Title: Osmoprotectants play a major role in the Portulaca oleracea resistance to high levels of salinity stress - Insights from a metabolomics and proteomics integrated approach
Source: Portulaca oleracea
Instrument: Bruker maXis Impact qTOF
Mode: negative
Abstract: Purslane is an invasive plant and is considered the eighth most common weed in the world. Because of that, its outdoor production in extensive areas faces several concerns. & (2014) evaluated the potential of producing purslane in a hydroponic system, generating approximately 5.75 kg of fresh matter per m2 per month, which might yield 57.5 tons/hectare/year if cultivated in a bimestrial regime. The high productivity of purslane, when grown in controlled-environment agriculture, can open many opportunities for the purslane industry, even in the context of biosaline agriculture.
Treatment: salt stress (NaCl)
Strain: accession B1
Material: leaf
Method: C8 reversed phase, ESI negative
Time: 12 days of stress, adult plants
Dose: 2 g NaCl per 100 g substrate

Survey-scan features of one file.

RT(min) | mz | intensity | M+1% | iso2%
2.71 | 607.4 | 8.4e2 | - | -
2.77 | 721.5 | 2.0e3 | - | -
2.81 | 824.5 | 7.8e2 | - | -
2.84 | 889.5 | 3.3e3 | 42 | -
2.87 | 821.5 | 5.1e3 | 46 | -
2.88 | 689.4 | 2.0e3 | - | -
2.95 | 621.4 | 8.7e3 | 30 | -
3.12 | 738.5 | 1.2e3 | - | -
3.24 | 826.6 | 1.2e3 | - | -
3.29 | 823.6 | 2.0e3 | 58 | -
3.30 | 891.5 | 1.4e3 | - | -
3.34 | 316.9 | 9.5e2 | - | -
3.52 | 714.5 | 1.9e3 | - | -
3.59 | 802.6 | 1.3e3 | - | -
3.84 | 953.5 | 3.3e3 | - | -
3.87 | 1019.5 | 2.5e3 | 82 | -
3.87 | 954.5 | 1.1e3 | - | -
3.89 | 951.5 | 8.9e3 | 72 | -
3.98 | 316.9 | 1.1e3 | - | -
4.08 | 860.6 | 1.6e3 | - | -
4.72 | 316.9 | 1.3e3 | - | -
4.97 | 806.6 | 1.2e3 | - | -
5.10 | 888.7 | 3.1e3 | 61 | -
5.12 | 956.7 | 1.3e3 | - | -
5.85 | 1006.5 | 1.5e3 | - | -
5.89 | 937.5 | 6.2e3 | 66 | -
5.89 | 1005.5 | 2.2e3 | - | -
16.13 | 748.6 | 1.5e3 | - | -
18.23 | 316.9 | 1.6e3 | - | -
